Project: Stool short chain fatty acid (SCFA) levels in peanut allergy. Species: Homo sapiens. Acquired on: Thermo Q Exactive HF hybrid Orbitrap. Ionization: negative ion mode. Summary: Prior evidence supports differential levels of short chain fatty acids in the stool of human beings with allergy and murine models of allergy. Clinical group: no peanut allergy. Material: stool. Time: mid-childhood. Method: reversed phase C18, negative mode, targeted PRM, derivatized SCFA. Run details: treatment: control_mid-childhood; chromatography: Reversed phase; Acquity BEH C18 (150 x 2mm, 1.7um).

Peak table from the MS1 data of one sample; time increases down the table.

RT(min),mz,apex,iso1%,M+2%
9.82,315.160,6.2e3,-,-
9.83,359.170,7.4e3,-,-
9.83,170.832,7.3e3,-,-
9.83,495.098,2.4e4,-,-
9.83,356.115,1.5e4,-,-
9.83,239.934,6.4e3,-,-
9.84,257.139,8.3e3,-,-
9.84,263.889,8.1e3,-,-
9.84,274.885,6.5e3,-,-
9.84,325.900,7.4e3,-,-
9.84,336.855,7.4e3,-,-
9.84,459.884,7.2e3,-,-
9.84,253.903,6.7e3,-,-
9.84,437.070,1.2e4,-,-
9.84,325.077,8.5e3,-,-
9.84,159.981,6.5e3,-,-
9.84,311.096,6.1e3,-,-
9.85,267.143,1.3e4,-,-
9.85,182.988,7.1e3,-,-
9.85,399.919,6.5e3,-,-
9.85,153.867,6.5e3,-,-
9.85,315.833,6.0e3,-,-
9.86,269.139,1.1e4,-,-
9.86,272.095,9.7e3,-,-
9.86,313.111,6.3e3,-,-
9.87,271.085,1.4e4,-,-
9.87,368.976,1.1e4,-,-
9.87,214.144,6.6e3,-,-
9.87,228.959,6.5e3,-,-
9.87,189.920,6.1e3,-,-
9.87,318.951,5.9e3,-,-
9.87,174.001,8.6e3,-,-
9.87,381.114,7.0e3,-,-
9.87,154.995,6.8e3,-,-
9.87,338.075,2.2e4,-,-
9.87,366.978,1.4e4,-,-
9.87,396.154,8.9e3,-,-
9.87,272.898,8.1e3,-,-
9.88,439.140,1.7e4,-,-
9.88,460.085,1.4e4,-,-
9.88,417.082,8.0e3,-,-
9.88,180.930,7.4e3,-,-
9.88,425.161,6.6e3,-,-
9.88,279.085,6.3e3,-,-
9.88,180.899,7.8e3,-,-
9.88,178.814,6.9e3,-,-
9.88,184.894,5.9e3,-,-
9.89,267.106,6.8e3,-,-
9.89,397.078,1.3e4,-,-
9.89,491.086,1.1e4,-,-
9.89,285.170,6.8e3,-,-
9.89,430.928,6.5e3,-,-
9.90,379.176,1.5e4,-,-
9.90,325.082,9.5e3,-,-
9.90,187.941,7.3e3,-,-
9.90,180.929,7.1e3,-,-
9.90,343.175,6.8e3,-,-
9.90,215.164,6.7e3,-,-
9.90,259.909,6.2e3,-,-
9.90,417.111,9.9e3,-,-
9.90,273.170,8.8e3,-,-
9.90,333.170,7.6e3,-,-
9.91,335.186,8.5e3,-,-
9.91,431.228,7.6e3,-,-
9.91,246.163,7.1e3,-,-
9.91,369.174,5.9e3,-,-
9.91,367.136,2.4e4,-,-
9.91,381.191,1.7e4,-,-
9.91,379.233,6.2e3,-,-
9.91,234.157,5.9e3,-,-
9.91,385.132,1.9e4,-,-
9.91,411.133,8.4e3,-,-
9.92,342.146,1.2e4,-,-
9.92,394.891,6.6e3,-,-
9.92,263.889,5.9e3,-,-
9.92,385.169,2.0e4,-,-
9.92,428.114,1.1e4,-,-
9.92,313.128,7.0e3,-,-
9.92,265.030,6.1e3,-,-
9.93,357.108,2.5e4,-,-
9.93,395.207,7.5e3,-,-
9.93,325.288,1.4e4,-,-
9.93,432.865,7.8e3,-,-
9.93,430.860,7.5e3,-,-
9.93,464.878,7.3e3,-,-
9.93,219.845,6.1e3,-,-
9.94,312.135,1.9e4,-,-
9.94,203.055,7.0e3,-,-
9.94,159.101,6.8e3,-,-
9.94,421.226,6.3e3,-,-
9.94,201.076,6.1e3,-,-
9.95,388.878,7.2e3,-,-
9.95,196.943,6.9e3,-,-
9.95,181.086,6.1e3,-,-
9.95,182.920,7.4e3,-,-
9.95,425.161,5.9e3,-,-
9.96,336.175,1.2e4,-,-
9.96,257.175,8.4e3,-,-
9.96,286.908,8.0e3,-,-
9.97,423.099,2.3e4,-,-
9.97,365.889,6.9e3,-,-
9.97,331.079,2.0e4,-,-
9.97,383.207,1.1e4,-,-
9.97,170.832,1.0e4,-,-
9.97,257.139,6.4e3,-,-
9.97,175.060,5.9e3,-,-
9.98,397.163,2.0e4,-,-
9.98,345.170,1.5e4,-,-
9.98,314.168,6.2e3,-,-
9.98,465.101,6.0e3,-,-
9.98,426.848,5.9e3,-,-
9.98,343.063,9.1e3,-,-
9.98,168.835,6.3e3,-,-
9.99,319.113,1.0e4,-,-
9.99,223.901,8.4e3,-,-
9.99,286.969,6.8e3,-,-
9.99,384.884,6.5e3,-,-
9.99,313.175,6.0e3,-,-
9.99,388.878,6.0e3,-,-
9.99,370.082,2.1e4,-,-
9.99,353.092,1.3e4,-,-
9.99,437.848,6.5e3,-,-
9.99,385.938,6.1e3,-,-
9.99,187.873,6.0e3,-,-
10.00,190.948,1.4e4,-,-
10.00,162.018,6.8e3,-,-
10.00,307.087,1.2e4,-,-
10.00,369.905,7.2e3,-,-
10.00,403.878,6.1e3,-,-
10.01,229.900,7.0e3,-,-
10.01,266.994,5.9e3,-,-
10.01,171.026,9.0e3,-,-
10.01,293.179,6.9e3,-,-
10.01,456.145,6.9e3,-,-
10.01,187.133,6.5e3,-,-
10.01,342.872,6.6e3,-,-
10.01,394.138,6.5e3,-,-
10.02,213.014,1.5e4,-,-
10.02,316.896,8.2e3,-,-
10.02,432.865,7.1e3,-,-
10.02,263.889,6.6e3,-,-
10.02,162.892,5.9e3,-,-
10.02,285.134,5.9e3,-,-
10.02,255.105,1.3e4,-,-
10.02,461.122,9.0e3,-,-
10.02,382.138,8.2e3,-,-
10.02,325.111,8.0e3,-,-
10.02,314.923,7.1e3,-,-
10.02,252.883,7.0e3,-,-
10.02,173.044,6.1e3,-,-
10.03,219.949,7.9e3,-,-
10.03,197.922,6.5e3,-,-
10.03,162.018,6.2e3,-,-
10.03,190.948,1.5e4,-,-
10.03,297.241,1.4e4,-,-
10.04,218.934,7.9e3,-,-
10.04,243.160,7.6e3,-,-
10.04,255.033,9.7e3,-,-
10.04,387.148,7.5e3,-,-
10.04,159.938,6.3e3,-,-
10.04,286.861,6.1e3,-,-
10.05,190.948,1.6e4,-,-
10.05,200.128,6.7e3,-,-
10.05,244.154,6.1e3,-,-
10.06,297.243,2.4e4,-,-
10.06,373.149,1.0e4,-,-
10.06,273.092,7.7e3,-,-
10.06,382.861,7.4e3,-,-
10.06,386.862,7.4e3,-,-
10.06,275.906,6.5e3,-,-
10.06,313.175,6.5e3,-,-
10.06,154.995,6.5e3,-,-
10.06,342.872,6.2e3,-,-
10.06,256.101,1.0e4,-,-
10.06,243.123,9.7e3,-,-
10.07,325.287,1.6e4,-,-
10.07,246.072,1.4e4,-,-
10.07,426.116,9.0e3,-,-
10.07,285.126,9.0e3,-,-
10.07,292.987,7.1e3,-,-
10.07,465.101,6.9e3,-,-
10.07,325.076,6.8e3,-,-
10.07,182.987,6.6e3,-,-
10.07,217.927,1.7e4,-,-
10.07,187.060,6.3e3,-,-
10.07,233.946,6.1e3,-,-
10.08,338.825,1.8e4,-,-
10.08,342.821,1.7e4,-,-
10.08,215.929,1.7e4,-,-
10.08,243.955,8.9e3,-,-
10.08,388.878,7.6e3,-,-
10.08,411.133,7.2e3,-,-
10.08,325.900,7.0e3,-,-
10.08,491.133,8.0e3,-,-
10.08,179.902,6.7e3,-,-
10.08,365.889,6.2e3,-,-
10.08,371.189,1.9e4,-,-
10.08,257.139,1.2e4,-,-
10.08,257.175,1.0e4,-,-
10.08,393.080,6.6e3,-,-
10.09,396.154,9.5e3,-,-
10.09,267.106,8.6e3,-,-
10.09,322.904,7.2e3,-,-
10.09,339.144,1.5e4,-,-
10.09,341.094,1.1e4,-,-
10.09,180.929,9.1e3,-,-
10.09,425.096,9.0e3,-,-
10.09,398.886,7.5e3,-,-
10.09,400.909,7.4e3,-,-
10.09,336.855,7.2e3,-,-
10.09,360.857,7.1e3,-,-
10.09,181.931,6.5e3,-,-
10.10,227.041,2.2e4,-,-
10.10,423.182,1.2e4,-,-
10.10,241.882,8.6e3,-,-
10.10,462.206,7.0e3,-,-
10.10,313.175,6.9e3,-,-
10.10,424.149,6.4e3,-,-
10.10,367.906,6.2e3,-,-
10.10,159.101,7.7e3,-,-
10.10,338.191,7.0e3,-,-
10.10,278.039,6.8e3,-,-
10.11,193.931,6.7e3,-,-
10.11,403.878,6.4e3,-,-
10.11,316.887,6.2e3,-,-
10.11,165.042,1.9e4,-,-
10.11,463.138,1.2e4,-,-
10.11,426.848,7.3e3,-,-
10.12,299.186,1.0e4,-,-
10.12,423.286,9.0e3,-,-
10.12,369.174,8.0e3,-,-
10.12,159.981,7.5e3,-,-
10.12,394.891,6.4e3,-,-
10.12,389.891,6.1e3,-,-
10.12,269.139,1.4e4,-,-
10.12,169.086,8.2e3,-,-
10.13,201.076,5.9e3,-,-
10.13,371.106,7.1e3,-,-
10.13,187.941,6.7e3,-,-
10.14,309.170,1.6e4,-,-
10.14,463.223,1.2e4,-,-
10.14,415.135,9.9e3,-,-
10.14,294.985,9.4e3,-,-
10.14,382.138,9.9e3,-,-
10.14,357.191,8.3e3,-,-
10.15,235.989,7.1e3,-,-
10.15,311.095,6.1e3,-,-
10.15,347.147,2.0e4,-,-
10.15,219.949,7.5e3,-,-
10.15,274.960,6.3e3,-,-
10.15,236.103,7.4e3,-,-
10.15,219.845,7.0e3,-,-
10.16,393.153,1.6e4,-,-
10.16,421.226,1.1e4,-,-
10.16,273.918,7.8e3,-,-
10.16,223.901,7.6e3,-,-
10.16,267.106,7.3e3,-,-
10.16,174.001,7.3e3,-,-
10.16,373.149,7.0e3,-,-
10.16,159.938,6.9e3,-,-
10.16,154.995,6.0e3,-,-
10.16,165.054,2.0e4,-,-
10.16,301.057,1.6e4,-,-
10.16,174.914,1.5e4,-,-
10.16,360.857,7.4e3,-,-
10.16,228.959,6.9e3,-,-
10.16,456.145,5.9e3,-,-
10.17,394.891,7.2e3,-,-
10.17,179.902,6.8e3,-,-
10.17,365.888,6.5e3,-,-
10.17,159.101,6.1e3,-,-
10.17,292.987,6.0e3,-,-
10.18,395.177,6.0e3,-,-
10.18,356.923,7.9e3,-,-
10.18,285.207,5.9e3,-,-
10.19,299.132,2.2e4,-,-
10.19,325.079,1.6e4,-,-
10.19,423.286,1.3e4,-,-
10.19,215.164,1.3e4,-,-
10.19,261.892,1.2e4,-,-
10.19,385.122,8.6e3,-,-
10.19,398.886,6.8e3,-,-
10.19,162.018,6.6e3,-,-
10.19,156.065,6.0e3,-,-
10.19,488.117,7.0e3,-,-
10.19,243.955,6.1e3,-,-
10.20,234.157,7.0e3,-,-
10.20,286.969,6.5e3,-,-
10.21,269.052,1.4e4,-,-
10.21,299.159,2.5e4,-,-
10.21,271.191,1.1e4,-,-
10.21,439.140,7.2e3,-,-
10.21,329.170,6.4e3,-,-
10.21,426.847,6.2e3,-,-
10.22,399.178,6.6e3,-,-
10.22,371.106,9.5e3,-,-
10.22,385.938,7.4e3,-,-
10.22,285.080,6.7e3,-,-
10.23,297.244,1.7e4,-,-
10.23,449.122,1.5e4,-,-
10.23,174.996,1.5e4,-,-
10.23,235.990,7.1e3,-,-
10.23,285.134,6.9e3,-,-
10.23,369.905,6.7e3,-,-
10.23,237.076,6.7e3,-,-
10.23,394.138,6.4e3,-,-
10.23,320.870,6.1e3,-,-
10.23,314.923,6.0e3,-,-
10.23,385.879,8.8e3,-,-
10.23,338.191,2.3e4,-,-
10.23,461.122,7.0e3,-,-
10.23,342.872,6.4e3,-,-
10.24,287.186,1.2e4,-,-
10.24,201.076,6.7e3,-,-
10.24,309.856,5.9e3,-,-
10.24,196.946,1.2e4,-,-
10.24,445.148,1.2e4,-,-
10.25,161.034,1.3e4,-,-
10.25,335.172,9.4e3,-,-
10.25,323.150,8.1e3,-,-
10.25,168.919,7.0e3,-,-
10.25,425.096,6.5e3,-,-
10.26,217.962,1.4e4,-,-
10.26,239.934,6.3e3,-,-
10.26,459.884,6.3e3,-,-
10.26,316.890,6.1e3,-,-
10.27,187.133,1.3e4,-,-
10.27,337.202,8.5e3,-,-
10.27,395.130,6.6e3,-,-
10.27,299.159,2.3e4,-,-
10.27,181.931,6.6e3,-,-
10.27,342.146,6.2e3,-,-
10.28,318.092,1.1e4,-,-
10.28,305.081,2.2e4,-,-
10.28,464.878,8.8e3,-,-
10.28,293.179,8.5e3,-,-
10.28,215.092,8.3e3,-,-
10.28,315.833,6.7e3,-,-
10.28,361.202,6.7e3,-,-
10.28,430.928,6.3e3,-,-
10.28,342.947,7.1e3,-,-
10.28,286.908,6.5e3,-,-
10.29,285.170,1.6e4,-,-
10.30,314.923,6.1e3,-,-
10.30,168.029,5.9e3,-,-
10.30,386.110,8.4e3,-,-
10.30,259.155,6.8e3,-,-
10.30,437.275,6.4e3,-,-
10.30,189.920,6.1e3,-,-
10.31,323.115,2.1e4,-,-
10.31,325.288,1.6e4,-,-
10.31,349.124,6.8e3,-,-
10.31,444.890,6.6e3,-,-
10.31,325.076,6.3e3,-,-
10.31,358.141,1.8e4,-,-
10.31,425.125,1.3e4,-,-
10.32,281.136,1.7e4,-,-
10.32,269.139,1.3e4,-,-
10.32,287.222,1.3e4,-,-
10.32,210.936,9.2e3,-,-
10.32,159.101,8.2e3,-,-
10.32,320.870,7.0e3,-,-
10.32,263.889,6.8e3,-,-
10.32,399.919,6.0e3,-,-
10.32,357.155,2.4e4,22,-
10.32,482.140,9.9e3,-,-
10.32,477.106,6.6e3,-,-
10.33,455.121,2.1e4,-,-
10.33,413.137,6.4e3,-,-
10.33,253.144,7.4e3,-,-
10.34,414.153,1.1e4,-,-
10.34,457.119,7.7e3,-,-
10.34,223.901,7.5e3,-,-
10.34,407.187,6.1e3,-,-
10.34,315.160,2.1e4,-,-
10.34,411.186,6.1e3,-,-
10.35,432.865,7.8e3,-,-
10.35,329.233,7.0e3,-,-
10.35,314.168,6.1e3,-,-
10.36,339.181,1.5e4,-,-
10.36,361.165,1.2e4,-,-
10.36,196.946,1.1e4,-,-
10.36,437.070,7.5e3,-,-
10.36,217.144,7.2e3,-,-
10.36,252.883,7.1e3,-,-
10.36,159.981,6.6e3,-,-
10.36,215.164,2.1e4,-,-
10.36,215.051,1.6e4,-,-
10.36,456.145,8.9e3,-,-
10.36,398.886,7.3e3,-,-
10.36,292.986,6.4e3,-,-
10.36,219.845,6.3e3,-,-
10.36,218.969,6.6e3,-,-
10.36,193.931,6.6e3,-,-
10.36,200.997,6.4e3,-,-
10.36,322.904,6.1e3,-,-
10.37,299.160,2.1e4,-,-
10.37,241.105,6.6e3,-,-
10.37,394.138,6.4e3,-,-
10.38,235.861,7.8e3,-,-
